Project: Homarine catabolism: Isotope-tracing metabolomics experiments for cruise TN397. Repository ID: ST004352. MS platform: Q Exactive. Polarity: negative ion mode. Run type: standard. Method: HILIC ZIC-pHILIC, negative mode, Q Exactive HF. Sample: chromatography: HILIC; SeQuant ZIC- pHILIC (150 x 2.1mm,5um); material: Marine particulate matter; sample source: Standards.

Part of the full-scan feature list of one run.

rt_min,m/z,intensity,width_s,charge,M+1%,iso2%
7.37,80.011,4.7e4,6,-,-,-
7.37,169.051,4.1e4,7,-,-,-
7.37,158.035,4.0e4,7,-,-,-
7.40,140.918,6.9e4,12,-,-,-
7.40,85.040,6.4e4,56,-,-,-
7.40,129.030,5.3e4,32,-,-,-
7.42,214.081,1.1e5,16,-,-,-
7.42,150.030,7.0e4,18,-,-,-
7.42,142.916,6.9e4,9,-,-,-
7.42,142.040,6.6e4,16,-,-,-
7.42,173.957,4.3e4,30,-,-,-
7.42,199.073,4.2e4,21,-,-,-
7.42,147.030,4.0e4,12,-,-,-
7.42,211.073,3.9e4,6,-,-,-
7.44,71.013,5.9e4,12,-,-,-
7.47,129.055,5.0e4,48,-,-,-
7.48,228.070,5.7e4,47,-,-,-
7.48,191.057,4.4e4,17,-,-,-
7.48,99.044,3.9e4,12,-,-,-
7.50,122.035,2.8e5,12,-,-,-
7.50,61.003,1.0e5,6,-,-,-
7.50,158.072,4.0e4,9,-,-,-
7.51,123.055,3.8e5,31,-,-,-
7.51,155.035,5.4e4,10,-,-,-
7.53,171.138,5.1e4,13,-,-,-
7.53,178.062,4.5e4,13,-,-,-
7.54,61.036,1.4e5,3,-,-,-
7.54,61.027,8.6e4,5,-,-,-
7.54,238.128,4.4e4,15,-,-,-
7.56,283.637,3.7e4,17,-,-,-
7.57,96.959,2.9e5,4,-,-,-
7.59,216.089,5.7e4,33,-,-,-
7.59,124.022,4.0e4,7,-,-,-
7.60,139.021,7.7e4,8,-,-,-
7.62,277.054,1.8e5,9,-,-,-
7.62,311.989,1.4e5,15,-,-,-
7.62,299.036,6.1e4,11,-,-,-
7.62,337.906,6.0e4,7,-,-,-
7.62,124.067,3.9e4,60,-,-,-
7.63,349.111,1.1e5,18,-,-,-
7.65,61.001,3.3e5,6,-,-,-
7.65,79.956,2.1e5,15,-,-,-
7.65,215.010,5.1e4,8,-,-,-
7.68,111.038,5.0e4,5,-,-,-
7.69,239.140,5.6e4,34,-,-,-
7.71,293.176,5.6e4,33,-,-,-
7.72,199.170,4.2e4,15,-,-,-
7.74,116.927,1.6e5,46,-,-,-
7.75,214.081,9.7e4,20,-,-,-
7.75,235.953,8.0e4,16,-,-,-
7.75,123.019,5.2e4,29,-,-,-
7.77,61.027,7.3e4,16,-,-,-
7.77,164.035,5.0e4,19,-,-,-
7.77,112.051,4.9e4,6,-,-,-
7.77,188.057,3.7e4,9,-,-,-
7.79,173.957,8.6e4,15,-,-,-
7.79,201.077,4.3e4,9,-,-,-
7.80,154.947,1.9e5,16,-,-,-
7.82,248.767,5.0e4,7,-,-,-
7.82,232.925,4.8e4,10,-,-,-
7.82,95.027,4.3e4,6,-,-,-
7.83,137.940,2.5e5,48,-,-,-
7.83,208.934,5.6e4,11,-,-,-
7.83,194.905,5.4e4,17,-,-,-
7.83,100.003,5.1e4,22,-,-,-
7.85,174.954,6.1e4,14,-,-,-
7.85,206.046,4.8e4,17,-,-,-
7.86,214.081,8.1e4,10,-,-,-
7.86,112.039,5.8e4,14,-,-,-
7.86,103.039,3.7e4,11,-,-,-
7.88,110.024,5.5e4,14,-,-,-
7.89,122.035,2.2e5,10,-,-,-
7.89,140.046,6.3e4,19,-,-,-
7.89,139.050,5.9e4,19,-,-,-
7.89,84.027,5.5e4,23,-,-,-
7.89,134.960,4.4e4,6,-,-,-
7.91,200.094,5.5e4,20,-,-,-
7.91,104.024,5.2e4,17,-,-,-
7.91,112.051,4.7e4,5,-,-,-
7.91,99.055,4.4e4,11,-,-,-
7.91,122.024,3.6e4,6,-,-,-
7.92,174.078,6.5e4,9,-,-,-
7.94,179.057,7.5e4,5,-,-,-
7.94,171.138,6.7e4,63,-,-,-
7.94,151.062,4.4e4,9,-,-,-
7.94,139.937,4.0e4,22,-,-,-
7.97,80.011,5.6e4,31,-,-,-
7.97,213.087,4.4e4,5,-,-,-
7.98,167.057,1.8e5,251,-,-,-
7.98,61.003,1.7e5,6,-,-,-
8.00,164.082,6.5e4,21,-,-,-
8.01,61.017,3.1e5,5,-,-,-
8.01,214.078,6.9e4,21,-,-,-
8.01,129.030,5.1e4,10,-,-,-
8.03,116.071,2.3e5,13,-,-,-
8.03,61.043,6.7e4,7,-,-,-
8.04,178.071,3.4e5,14,-,-,-
8.04,165.019,1.1e5,32,-,-,-
8.04,199.170,4.9e4,5,-,-,-
8.06,85.040,5.3e4,41,-,-,-
8.06,112.014,4.7e4,12,-,-,-
8.09,79.956,1.5e5,15,-,-,-
8.09,136.990,8.1e4,15,-,-,-
8.09,477.177,7.2e4,18,-,-,-
8.09,176.983,6.6e4,14,-,-,-
8.10,156.001,1.2e5,9,-,-,-
8.12,61.005,5.9e4,10,-,-,-
8.12,533.187,5.9e4,12,-,-,-
8.13,328.967,8.3e4,13,-,-,-
8.13,150.041,7.3e4,10,-,-,-
8.13,267.086,6.9e4,14,-,-,-
8.13,157.011,5.6e4,14,-,-,-
8.15,76.987,2.3e5,4,-,-,-
8.15,366.090,4.6e4,6,-,-,-
8.15,211.912,4.3e4,9,-,-,-
8.15,112.039,4.1e4,7,-,-,-
8.15,137.046,4.1e4,12,-,-,-
8.16,71.013,2.6e5,11,-,-,-
8.16,76.003,8.1e4,4,-,-,-
8.18,61.002,2.4e5,3,-,-,-
8.18,129.055,5.2e4,15,-,-,-
8.19,214.081,9.4e4,29,-,-,-
8.19,103.039,5.0e4,11,-,-,-
8.21,239.140,4.8e4,25,-,-,-
8.22,61.010,5.3e4,7,-,-,-
8.22,215.010,4.6e4,15,-,-,-
8.24,198.078,1.3e5,13,-,-,-
8.24,184.062,6.9e4,5,-,-,-
8.24,158.046,5.1e4,9,-,-,-
8.24,188.057,4.3e4,10,-,-,-
8.24,283.637,3.7e4,11,-,-,-
8.25,368.042,1.8e5,16,-,-,-
8.25,116.927,1.7e5,24,-,-,-
8.25,168.049,1.6e5,130,-,-,-
8.25,74.993,1.5e5,48,-,-,-
8.25,61.027,1.0e5,34,-,-,-
8.25,99.055,4.7e4,15,-,-,-
8.27,140.071,5.4e4,17,-,-,-
8.27,169.051,4.5e4,7,-,-,-
8.28,61.037,8.5e4,7,-,-,-
8.28,308.968,8.5e4,14,-,-,-
8.30,61.998,1.3e5,91,-,-,-
8.30,101.034,7.2e4,27,-,-,-
8.30,94.040,7.0e4,9,-,-,-
8.30,112.039,6.3e4,45,-,-,-
8.30,226.919,3.8e4,6,-,-,-
8.31,76.003,7.1e4,28,-,-,-
8.31,142.040,4.0e4,7,-,-,-
8.33,66.008,2.3e5,10,-,-,-
8.33,173.957,1.1e5,16,-,-,-
8.33,112.051,8.2e4,9,-,-,-
8.33,109.051,5.7e4,16,-,-,-
8.33,154.087,5.3e4,19,-,-,-
8.33,154.061,4.7e4,8,-,-,-
8.33,124.014,4.1e4,18,-,-,-
8.33,239.106,3.9e4,40,-,-,-
8.34,174.954,9.6e4,16,-,-,-
8.34,116.034,4.6e4,22,-,-,-
8.36,157.051,3.7e5,12,-,-,-
8.36,171.067,3.7e5,8,-,-,-
8.36,147.067,3.5e5,14,-,-,-
8.36,159.067,3.1e5,14,-,-,-
8.36,135.067,2.7e5,7,-,-,-
8.36,108.056,2.5e5,5,-,-,-
8.36,119.024,2.1e5,7,-,-,-
8.36,177.078,2.0e5,19,-,-,-
8.36,189.078,2.0e5,7,-,-,-
8.36,200.094,1.9e5,5,-,-,-
8.36,172.062,1.8e5,9,-,-,-
8.36,173.083,1.8e5,12,-,-,-
8.36,146.072,1.7e5,13,-,-,-
8.36,108.019,1.7e5,13,-,-,-
8.36,149.046,1.7e5,8,-,-,-
8.36,133.040,1.5e5,13,-,-,-
8.36,179.057,1.4e5,6,-,-,-
8.36,160.062,1.4e5,9,-,-,-
8.36,135.055,1.4e5,5,-,-,-
8.36,134.071,1.3e5,33,-,-,-
8.36,185.083,1.2e5,4,-,-,-
8.36,146.035,1.1e5,9,-,-,-
8.36,225.089,1.1e5,10,-,-,-
8.36,191.093,1.1e5,10,-,-,-
8.36,61.004,1.0e5,8,-,-,-
8.36,164.082,1.0e5,14,-,-,-
8.36,162.078,9.9e4,16,-,-,-
8.36,201.078,9.4e4,7,-,-,-
8.36,216.089,8.9e4,11,-,-,-
8.36,104.024,8.8e4,13,-,-,-
8.36,173.046,8.6e4,23,-,-,-
8.36,190.073,8.5e4,24,-,-,-
8.36,204.089,8.1e4,15,-,-,-
8.36,151.062,7.7e4,15,-,-,-
8.36,148.062,7.5e4,22,-,-,-
8.36,137.046,7.3e4,11,-,-,-
8.36,158.072,7.0e4,11,-,-,-
8.36,176.082,6.8e4,11,-,-,-
8.36,73.016,6.3e4,22,-,-,-
8.36,115.050,6.3e4,54,-,-,-
8.36,117.045,4.7e4,18,-,-,-
8.36,95.060,4.5e4,54,-,-,-
